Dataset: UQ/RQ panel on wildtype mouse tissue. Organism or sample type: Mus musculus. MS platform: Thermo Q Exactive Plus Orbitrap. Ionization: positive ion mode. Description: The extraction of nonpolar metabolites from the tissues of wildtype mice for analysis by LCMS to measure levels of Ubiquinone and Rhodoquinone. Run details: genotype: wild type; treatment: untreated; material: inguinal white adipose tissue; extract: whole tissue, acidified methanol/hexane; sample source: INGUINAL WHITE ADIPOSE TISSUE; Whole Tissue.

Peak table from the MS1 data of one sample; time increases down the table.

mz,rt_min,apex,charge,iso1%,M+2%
773.6,9.19,1.9e4,-,-,-
638.6,9.19,1.8e4,-,-,-
874.8,9.19,1.6e4,-,-,-
730.6,9.19,1.3e4,-,-,-
852.7,9.19,1.2e4,-,-,-
900.8,9.19,1.2e4,-,-,-
646.7,9.19,1.1e4,-,-,-
697.6,9.19,1.1e4,1,57,-
700.5,9.19,9.2e3,-,-,-
610.6,9.19,2.3e4,1,44,-
698.7,9.19,9.2e3,-,-,-
757.6,9.19,1.6e4,-,-,-
735.5,9.20,1.2e4,-,-,-
943.7,9.20,2.2e4,-,-,-
877.7,9.20,1.9e4,-,-,-
657.5,9.20,1.8e4,-,-,-
815.6,9.20,1.6e4,-,-,-
973.7,9.20,1.2e4,-,-,-
968.7,9.20,1.1e4,-,-,-
662.7,9.20,1.0e4,-,-,-
743.5,9.20,9.6e3,-,-,-
787.6,9.20,2.6e4,-,-,-
843.7,9.20,2.0e4,1,46,-
600.5,9.20,1.6e4,-,-,-
601.5,9.20,1.5e4,-,-,-
829.6,9.20,1.4e4,-,-,-
729.5,9.20,1.2e4,-,-,-
904.7,9.20,1.1e4,-,-,-
779.6,9.20,9.3e3,-,-,-
854.7,9.21,9.1e3,-,-,-
657.5,9.21,1.6e4,-,-,-
661.5,9.21,1.2e4,-,-,-
873.7,9.21,1.0e4,-,-,-
684.4,9.21,9.1e3,-,-,-
829.6,9.21,1.4e4,-,-,-
703.5,9.22,1.0e4,-,-,-
877.7,9.22,1.9e4,-,-,-
684.4,9.22,9.2e3,-,-,-
628.5,9.22,2.2e4,-,-,-
757.6,9.22,1.5e4,-,-,-
659.5,9.22,1.3e4,-,-,-
656.5,9.22,9.3e3,-,-,-
641.4,9.22,2.0e4,-,-,-
730.6,9.22,1.4e4,-,-,-
610.6,9.23,2.4e4,1,43,-
829.6,9.23,1.1e4,-,-,-
668.6,9.23,2.6e4,-,-,-
877.7,9.23,1.8e4,-,-,-
888.7,9.23,1.7e4,-,-,-
611.6,9.24,1.1e4,-,-,-
638.6,9.24,1.7e4,-,-,-
702.5,9.24,1.5e4,-,-,-
659.5,9.24,1.1e4,-,-,-
757.6,9.24,1.8e4,-,-,-
657.5,9.24,2.0e4,-,-,-
771.6,9.24,1.2e4,-,-,-
656.5,9.24,1.0e4,-,-,-
687.5,9.24,8.7e3,-,-,-
696.7,9.25,2.2e4,-,-,-
601.5,9.25,1.5e4,-,-,-
958.7,9.25,9.6e3,-,-,-
843.7,9.25,1.6e4,-,-,-
817.6,9.25,1.4e4,-,-,-
646.7,9.25,1.3e4,-,-,-
960.7,9.25,9.1e3,-,-,-
857.7,9.25,3.1e4,-,-,-
638.6,9.25,1.8e4,-,-,-
829.6,9.25,1.7e4,-,-,-
757.6,9.25,1.6e4,-,-,-
851.7,9.25,1.1e4,-,-,-
760.9,9.25,9.8e3,-,-,-
877.7,9.25,1.7e4,-,-,-
644.5,9.26,2.4e4,-,-,-
628.5,9.26,2.1e4,-,-,-
661.5,9.26,1.3e4,-,-,-
702.5,9.26,1.3e4,-,-,-
817.6,9.26,1.3e4,-,-,-
743.5,9.26,1.1e4,-,-,-
656.5,9.26,9.1e3,-,-,-
629.5,9.27,1.9e4,-,-,-
852.7,9.27,9.9e3,-,-,-
757.6,9.27,1.6e4,-,-,-
657.5,9.27,1.5e4,-,-,-
815.6,9.27,1.4e4,-,-,-
697.6,9.27,1.1e4,1,59,-
611.6,9.27,1.0e4,-,-,-
641.3,9.27,3.2e4,-,-,-
857.7,9.27,3.2e4,-,-,-
673.5,9.27,2.6e4,-,-,-
843.7,9.27,2.4e4,-,-,-
878.7,9.27,1.8e4,-,-,-
873.7,9.27,1.0e4,-,-,-
662.7,9.27,1.0e4,-,-,-
699.5,9.27,9.8e3,-,-,-
900.7,9.27,1.5e4,-,-,-
849.6,9.27,1.1e4,-,-,-
610.6,9.28,2.3e4,-,-,-
628.5,9.28,2.3e4,-,-,-
877.7,9.28,1.8e4,-,-,-
771.6,9.28,1.6e4,-,-,-
888.7,9.28,1.5e4,-,-,-
972.7,9.28,9.0e3,-,-,-
829.6,9.28,1.5e4,-,-,-
805.6,9.28,1.0e4,-,-,-
617.5,9.28,1.1e4,-,-,-
696.6,9.28,2.1e4,-,-,-
661.5,9.28,1.1e4,-,-,-
611.6,9.28,1.0e4,-,-,-
684.4,9.28,9.1e3,-,-,-
634.5,9.29,3.8e4,-,-,-
857.7,9.29,2.8e4,-,-,-
688.5,9.29,2.0e4,1,62,-
766.5,9.29,1.9e4,-,-,-
657.5,9.29,1.7e4,-,-,-
774.6,9.29,1.5e4,-,-,-
659.5,9.29,1.5e4,-,-,-
844.7,9.29,1.1e4,-,-,-
796.6,9.29,1.1e4,-,-,-
977.7,9.29,9.1e3,-,-,-
631.6,9.29,1.0e4,-,-,-
646.8,9.29,1.2e4,-,-,-
743.5,9.29,8.8e3,-,-,-
773.6,9.29,1.9e4,-,-,-
601.5,9.29,1.8e4,1,27,-
847.6,9.29,1.7e4,-,-,-
843.7,9.29,1.4e4,-,-,-
815.6,9.29,1.4e4,-,-,-
728.5,9.29,1.0e4,-,-,-
698.8,9.29,9.6e3,-,-,-
605.4,9.30,1.8e4,-,-,-
675.5,9.30,1.8e4,-,-,-
659.5,9.30,1.5e4,-,-,-
662.7,9.30,1.1e4,-,-,-
875.7,9.30,8.9e3,-,-,-
829.6,9.30,1.4e4,-,-,-
661.5,9.30,1.2e4,-,-,-
657.5,9.30,1.8e4,-,-,-
641.5,9.30,1.2e4,-,-,-
888.7,9.31,1.6e4,-,-,-
833.6,9.31,1.3e4,-,-,-
843.7,9.31,1.6e4,-,-,-
714.7,9.31,9.2e3,-,-,-
743.5,9.31,9.1e3,-,-,-
656.5,9.31,9.8e3,-,-,-
610.6,9.31,2.5e4,-,-,-
795.6,9.31,1.7e4,-,-,-
621.4,9.32,2.9e4,-,-,-
837.6,9.32,2.8e4,-,-,-
628.5,9.32,2.1e4,-,-,-
888.7,9.32,2.0e4,-,-,-
771.6,9.32,2.0e4,-,-,-
674.5,9.32,1.6e4,-,-,-
730.6,9.32,1.3e4,-,-,-
627.5,9.32,1.0e4,-,-,-
775.6,9.32,2.6e4,-,-,-
668.6,9.32,2.5e4,-,-,-
773.6,9.32,2.3e4,-,-,-
629.5,9.32,2.3e4,-,-,-
840.7,9.32,2.2e4,-,-,-
657.5,9.32,1.8e4,-,-,-
817.6,9.32,1.6e4,1,57,-
659.5,9.32,1.4e4,-,-,-
956.7,9.32,1.0e4,-,-,-
975.7,9.32,9.1e3,-,-,-
857.7,9.32,3.9e4,1,59,-
943.7,9.32,3.0e4,1,66,-
613.6,9.32,2.9e4,-,-,-
757.6,9.32,2.1e4,-,-,-
877.7,9.32,2.1e4,1,65,-
759.6,9.32,2.0e4,-,-,-
601.5,9.32,1.7e4,1,41,-
843.7,9.32,1.7e4,-,-,-
853.7,9.32,1.7e4,-,-,-
874.8,9.32,1.6e4,-,-,-
815.6,9.32,1.4e4,-,-,-
900.8,9.32,1.2e4,-,-,-
973.7,9.32,1.2e4,-,-,-
714.7,9.32,8.8e3,-,-,-
697.6,9.32,1.1e4,-,-,-
796.6,9.32,1.1e4,-,-,-
662.7,9.32,1.0e4,1,55,-
610.6,9.33,2.2e4,-,-,-
754.5,9.33,8.7e3,-,-,-
862.8,9.33,8.6e3,-,-,-
628.5,9.33,2.2e4,-,-,-
699.5,9.33,9.1e3,-,-,-
844.7,9.33,1.2e4,-,-,-
857.7,9.33,2.6e4,-,-,-
646.8,9.33,1.3e4,-,-,-
656.5,9.33,9.3e3,-,-,-
714.7,9.33,8.7e3,-,-,-
757.6,9.34,1.8e4,-,-,-
829.6,9.34,1.4e4,-,-,-
817.6,9.34,1.2e4,-,-,-
729.5,9.34,1.1e4,-,-,-
611.6,9.34,1.0e4,-,-,-
638.6,9.34,1.7e4,-,-,-
854.7,9.35,1.1e4,-,-,-
696.6,9.35,2.0e4,1,50,-
659.5,9.35,1.3e4,-,-,-
